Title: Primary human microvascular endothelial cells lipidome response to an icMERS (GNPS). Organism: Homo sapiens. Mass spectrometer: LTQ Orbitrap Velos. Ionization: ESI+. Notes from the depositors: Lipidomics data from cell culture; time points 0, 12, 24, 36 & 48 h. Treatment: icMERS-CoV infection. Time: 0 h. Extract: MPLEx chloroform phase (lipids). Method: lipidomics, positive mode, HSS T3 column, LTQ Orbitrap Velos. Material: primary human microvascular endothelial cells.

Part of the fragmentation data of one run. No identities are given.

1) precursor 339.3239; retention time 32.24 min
95.0849 100
97.1006 54
99.0799 10
107.0848 12
109.1007 84
111.1163 35
113.0957 11
121.1008 39
123.1164 44
125.1319 10
127.1114 9
135.1164 37
137.1320 23
149.1321 28
151.1475 15
163.1472 14
177.1632 10
256.2624 30
257.2655 15
283.1689 12
303.3028 16
321.3140 23

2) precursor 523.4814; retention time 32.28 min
151.1540 4
239.2227 4
253.2643 3
281.0986 4
295.2783 3
397.4076 5
433.4426 3
437.4846 4
449.5072 3
463.4134 23
465.4368 14
467.3238 6
477.4765 19
478.5706 5
487.5398 22
505.4951 100
506.5325 28

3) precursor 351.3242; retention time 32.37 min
95.0849 63
97.1006 43
109.1007 85
111.1163 35
113.0592 40
123.1164 89
137.0957 21
137.1321 100
141.0906 29
151.1477 47
155.1062 20
165.1267 31
165.1632 33
179.1426 26
179.1791 25
183.1374 79
193.1579 20
207.1737 25
249.2211 20
315.3035 22
333.3140 57
351.3221 90

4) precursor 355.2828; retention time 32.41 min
71.0881 6
113.1226 20
130.9922 29
170.1746 5
193.1792 6
233.1928 23
243.1828 75
267.2033 15
271.3159 6
281.2094 9
285.2799 11
295.2115 7
299.2107 61
300.1623 18
309.3578 23
313.3101 7
319.3232 18
324.3361 7
326.6933 9
327.4056 37
336.7028 8
337.3964 100

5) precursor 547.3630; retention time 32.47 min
389.4732 3
419.2147 3
473.3447 3
475.4924 7
487.5272 6
489.5619 8
491.3213 15
501.4102 6
515.5234 4
528.3492 3
529.4818 50
530.4659 100

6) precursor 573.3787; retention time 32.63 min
191.2338 4
193.1778 3
373.2173 3
459.4838 3
460.4911 3
461.3956 5
475.4463 3
499.3079 4
513.4161 5
514.7151 6
515.4917 17
516.5988 9
517.4581 11
527.5100 4
529.5781 3
537.0323 6
554.7784 22
555.4579 100
556.3430 16
564.5478 7

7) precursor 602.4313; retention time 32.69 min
263.3107 5
313.3231 5
314.2807 12
320.3507 4
339.4013 7
341.4167 5
489.4846 5
490.4175 4
497.4505 5
515.3697 100
528.3435 5
529.3972 5
539.5027 7
544.5012 6
546.4613 12
557.3618 20
566.4857 6
567.5942 7
583.7656 20
584.4941 32
585.4678 54
593.3918 14

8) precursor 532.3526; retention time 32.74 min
419.0880 4
420.2189 8
469.4040 3
475.3857 25
476.2921 100
487.4203 5
514.4042 23
515.3872 17

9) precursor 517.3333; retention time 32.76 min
227.2000 9
348.1430 7
349.1453 6
387.2068 13
403.2018 8
404.2053 56
405.2086 97
443.2693 14
460.2678 23
461.2717 100
517.3361 34

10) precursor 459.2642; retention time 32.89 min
403.2032 100
441.2890 4

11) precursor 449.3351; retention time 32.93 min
137.1520 4
165.1374 4
376.3551 4
391.4171 18
393.2585 7
403.4573 3
404.3755 3
407.4661 3
413.3994 9
421.4949 4
431.4177 100
432.3643 7

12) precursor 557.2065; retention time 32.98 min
183.1445 12
339.9761 10
501.2888 23
538.8885 8
540.1887 100

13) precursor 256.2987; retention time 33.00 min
111.1395 3
123.1231 7
125.1657 6
137.1675 8
143.0954 3
155.1974 4
169.0907 3
196.2269 6
201.0776 8
203.1877 30
220.1729 4
221.1911 67
238.2049 25
239.1780 100

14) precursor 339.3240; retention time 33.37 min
83.1037 4
95.1331 7
97.0804 5
109.1193 8
111.1090 6
123.1470 4
125.1352 3
137.0372 4
149.0910 5
151.1427 5
219.2389 3
225.2479 7
241.2834 3
247.2727 5
255.2422 4
265.2466 4
281.3148 3
283.2858 6
303.3020 31
309.3708 3
321.2985 100
322.3402 7

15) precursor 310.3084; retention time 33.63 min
97.1170 18
111.1476 14
128.0540 5
139.0995 5
142.0782 11
156.1156 13
165.1874 3
166.2101 5
170.0775 21
184.1125 34
198.2527 65
212.1595 84
226.1853 97
240.2510 100
251.2365 5
254.2427 96
255.1397 3
268.2594 19
274.3036 5
275.2946 14
292.2127 29
293.2220 28

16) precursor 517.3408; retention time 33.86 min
387.2932 3
405.1659 5
443.3465 13
459.4971 8
461.3128 100
474.4580 7
499.4502 30
500.4913 5

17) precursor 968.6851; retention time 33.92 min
171.1376 9
199.1688 35
227.1999 100
255.2312 36
283.2624 10

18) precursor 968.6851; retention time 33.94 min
199.0971 10
227.1703 100
255.2205 61
283.2829 21
359.3583 3
594.2182 7
950.7448 7
951.7107 27

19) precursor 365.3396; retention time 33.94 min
95.0850 61
97.1006 36
107.0851 24
109.1007 100
111.1164 36
113.0593 68
121.1007 19
123.0801 26
123.1165 98
127.0750 20
137.0958 33
137.1322 68
141.0908 16
149.1322 18
151.1476 49
155.1064 38
165.1266 19
165.1633 25
183.1373 18
320.2937 23
347.3297 33
365.3431 65

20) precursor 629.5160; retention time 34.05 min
341.3038 2
363.2729 2
431.3354 22
461.3336 3
475.3982 8
487.3974 3
517.3958 42
543.4597 9
614.4966 2
629.5208 100

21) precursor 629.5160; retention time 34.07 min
341.3503 9
364.3147 3
431.3748 19
461.3775 5
475.4544 3
487.4578 8
517.4468 100
518.4437 4
543.5093 15

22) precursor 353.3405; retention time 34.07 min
95.0849 17
97.1006 22
107.0851 10
109.1007 45
111.1164 26
121.1006 11
123.1164 28
125.0957 20
125.1320 9
127.1114 6
135.1165 9
137.1322 15
149.1320 37
151.1477 21
163.1474 8
165.1636 6
167.1429 7
177.1636 6
191.1790 20
317.3194 12
335.3301 18
353.3367 100

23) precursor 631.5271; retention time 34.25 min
363.2720 1
364.2765 1
365.2764 1
431.3352 1
432.3384 5
433.3404 4
462.3347 1
475.3964 3
476.4026 8
477.4054 4
489.4002 1
501.4124 1
502.4131 1
517.3969 1
518.4006 12
519.4031 14
544.4625 2
545.4659 2
558.4816 1
559.4858 1
616.5103 1
631.5294 100

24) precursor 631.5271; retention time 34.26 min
431.3730 6
432.3910 14
433.3924 9
462.4779 5
475.4839 4
476.4787 7
477.5608 5
488.4973 5
489.4845 4
517.5310 17
518.5114 100
519.4519 95
520.0608 4
544.5903 9
545.5265 11

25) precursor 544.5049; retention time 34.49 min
140.1225 6
405.4201 45
406.4014 7
431.4026 12
432.4114 100
433.4007 18
439.4612 3
488.3628 11
489.3671 18
501.3491 10
526.5158 6
527.4366 10

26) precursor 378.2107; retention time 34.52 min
110.9568 62
123.1160 100
232.9675 75
238.7851 70
360.3242 90

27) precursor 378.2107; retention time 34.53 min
95.0660 10
99.1207 7
101.0917 7
113.0884 13
115.0932 7
123.1482 7
125.0512 6
141.0596 19
151.1692 6
195.1299 5
248.1861 8
265.1100 6
315.3394 7
318.3453 5
319.3788 6
321.2413 6
322.1955 18
333.3069 7
350.3132 5
360.4198 100
361.3142 28
363.2608 6

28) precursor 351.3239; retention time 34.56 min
95.0849 61
97.1005 39
109.1007 77
111.1163 28
113.0592 35
123.1164 77
137.0956 19
137.1321 100
141.0905 36
151.1475 46
165.1268 30
165.1632 27
179.1424 24
179.1789 31
183.1375 82
193.1579 21
207.1737 31
221.1893 22
249.2205 25
315.3036 20
333.3139 59
351.3215 65

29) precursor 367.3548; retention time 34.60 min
95.0850 61
97.1005 69
107.0851 16
109.1007 100
111.0796 22
111.1164 55
121.1008 31
123.1164 97
125.0959 19
125.1318 32
129.0909 18
135.1165 27
137.1320 54
139.1116 18
149.1320 52
151.1475 38
163.1473 30
165.1636 21
191.1794 18
291.3022 15
309.3144 22
349.3459 37

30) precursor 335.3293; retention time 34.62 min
95.0849 16
97.0643 9
97.1007 12
107.0849 8
109.1007 26
111.1164 12
121.1006 9
123.1164 29
125.0956 14
125.1321 6
135.1166 9
137.1322 14
139.1109 6
149.1322 16
151.1475 7
163.1475 7
167.1425 18
177.1635 5
181.1583 5
191.1788 12
317.3194 8
335.3335 100

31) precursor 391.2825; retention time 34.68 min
113.0910 34
149.0446 100
167.0151 22
261.0722 17
279.1698 93
373.4356 7

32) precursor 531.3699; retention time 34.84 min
419.2672 4
457.3633 6
473.4175 4
475.2037 100
486.4145 14
513.4108 57
514.4025 5

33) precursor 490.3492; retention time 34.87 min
329.2224 11
378.4467 5
434.4027 5
455.3497 17
472.4381 23
473.3422 100

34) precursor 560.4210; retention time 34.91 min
320.7135 7
441.4394 16
442.2797 7
473.2447 75
475.4350 7
476.3307 12
479.4702 9
497.4556 14
499.4398 6
501.5015 7
504.4498 42
514.5349 14
515.4737 53
516.4900 14
517.3923 10
523.8605 7
525.5234 11
528.5383 12
542.4744 100
543.4636 75
544.3011 8
551.8463 11

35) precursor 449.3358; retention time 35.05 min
123.0595 13
137.0922 5
151.1178 7
307.2787 3
309.2844 3
337.3440 3
365.3870 4
371.1689 8
375.3541 4
389.3494 8
391.2903 5
393.2368 5
403.4841 4
413.3944 13
431.3595 100
432.3982 7

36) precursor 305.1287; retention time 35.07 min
249.1299 100
287.2812 4

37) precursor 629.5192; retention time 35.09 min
363.2726 2
431.3353 23
461.3336 3
475.3981 8
487.3981 3
517.3957 43
543.4599 9
614.4976 2
629.5209 100

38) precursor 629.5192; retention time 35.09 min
364.3376 3
431.4296 18
461.4159 5
487.4483 7
517.5000 100
543.4789 15

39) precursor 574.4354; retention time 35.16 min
227.2480 13
256.2097 10
461.4291 10
462.4415 9
473.3424 23
493.5310 8
499.7737 10
500.5327 7
505.5238 7
515.4222 10
516.7159 14
518.1566 34
529.3224 100
530.4539 10
538.3434 8
539.5415 16
544.3848 7
555.6544 20
556.4901 94
557.5373 75
558.6427 10
565.8528 24

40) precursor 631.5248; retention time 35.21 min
364.2776 1
431.3349 2
432.3380 5
433.3417 4
462.3364 1
475.3976 2
476.4016 5
477.4050 3
488.4012 1
489.4055 1
502.4157 1
517.3956 2
518.3993 12
519.4019 14
544.4620 2
545.4655 3
558.4777 1
559.4861 1
616.5089 1
631.5283 100

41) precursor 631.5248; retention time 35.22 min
431.3521 7
432.3853 17
433.3729 10
462.3476 5
475.5035 3
476.4500 6
477.4682 4
488.4551 6
489.4192 5
517.5305 21
518.4825 100
519.4200 85
520.0455 3
544.5072 12
545.4769 12

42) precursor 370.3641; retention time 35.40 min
314.2372 5
323.3591 5
325.2831 4
334.3215 10
335.3579 16
352.3520 100
353.2954 9

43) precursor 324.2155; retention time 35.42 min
198.1740 6
212.2089 7
254.2522 7
268.3328 9
279.1747 100
282.3406 19
306.3091 9
307.3215 5

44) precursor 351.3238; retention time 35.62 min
95.0849 79
97.1005 43
109.1006 88
111.1163 34
113.0592 32
123.1163 95
137.0957 19
137.1320 100
151.1114 19
151.1476 48
165.1267 27
165.1632 34
179.1423 28
179.1789 36
183.1373 62
193.1578 20
207.1736 26
221.1895 19
249.2208 22
315.3032 18
333.3141 66
351.3211 82

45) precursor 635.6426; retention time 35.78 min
255.2198 4
298.3247 9
338.3216 100
523.2344 5
579.3278 42
580.3408 15
617.5577 8
618.5307 7

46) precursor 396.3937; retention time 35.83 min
95.1308 4
97.0684 5
111.1423 7
130.1495 4
151.1754 4
166.2089 4
192.1810 4
267.2384 4
270.2688 11
310.3271 4
322.3922 4
323.3693 16
327.1701 22
336.3456 17
337.4171 9
350.2960 11
352.3990 8
354.3395 32
360.4409 16
368.3699 27
378.3914 100
379.2691 15

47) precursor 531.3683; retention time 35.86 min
151.1783 5
227.1443 3
267.2156 3
315.2566 3
405.3784 4
457.4756 7
473.5045 12
475.1990 72
485.3985 5
486.3803 24
488.2971 3
489.4838 6
495.4729 6
496.4850 4
512.7785 7
513.4617 100
514.3707 11

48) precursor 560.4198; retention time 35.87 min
279.2439 5
441.2452 6
448.4064 7
473.3633 100
475.4116 6
476.3633 12
486.3482 8
497.3073 14
499.3745 8
500.3257 6
502.5114 19
503.4384 21
504.4510 35
514.5756 10
515.3236 25
517.4207 8
524.5209 7
525.3105 12
541.5927 11
542.5013 70
543.3728 56
551.8820 12

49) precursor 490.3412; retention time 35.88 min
321.1234 12
322.1273 14
377.1863 37
378.1891 100
434.2511 29

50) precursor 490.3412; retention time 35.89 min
378.2152 8
433.4542 22
434.3112 100
455.3519 4
472.4962 10
473.4045 20

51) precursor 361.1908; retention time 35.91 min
305.1800 34
306.1802 100
344.3904 3
345.2650 4

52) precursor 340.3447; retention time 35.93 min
296.3636 8
303.3556 4
305.3427 42
323.3758 100

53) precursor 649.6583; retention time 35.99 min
184.0736 13
293.3265 4
312.3775 100
338.3470 31
339.9789 11
589.5347 5
593.5145 4
631.5584 8
632.6025 4

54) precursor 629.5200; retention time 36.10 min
363.2731 2
431.3354 23
461.3335 3
475.3984 8
487.3979 3
517.3959 43
543.4601 8
614.4979 2
629.5211 100

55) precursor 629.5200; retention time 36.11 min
364.3526 3
431.3987 19
461.4143 4
487.4582 7
517.4380 100
543.4786 15

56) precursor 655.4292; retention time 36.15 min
323.2570 9
337.2380 12
340.8564 8
367.3975 8
371.2405 15
381.2846 8
457.4228 8
465.4346 9
487.5492 10
529.5965 9
539.4214 8
541.3640 8
543.4842 100
553.5561 9
557.8748 9
581.3167 10
595.4528 16
597.4246 12
599.4066 35
610.4418 9
637.6531 45
638.5079 23

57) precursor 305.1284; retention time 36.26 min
249.0965 100
287.2880 5

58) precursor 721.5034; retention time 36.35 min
163.1022 6
164.8220 9
184.0728 100
229.9550 6
285.8315 7
495.2748 13
508.4266 6
538.4523 7
551.3239 16

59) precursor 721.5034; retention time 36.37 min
184.0175 60
255.2178 17
313.1305 35
431.4186 18
517.4127 17
533.4543 25
535.4335 19
606.6095 26
623.5942 24
633.7111 23
658.6284 16
661.5847 70
662.6037 33
663.5256 88
675.4598 25
676.6560 16
685.6299 19
686.8327 18
703.2795 100
703.9800 32
704.7066 41
712.8842 33

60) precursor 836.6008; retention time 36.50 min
227.2201 100
255.2253 4
487.3878 4
651.5965 76
819.5898 24
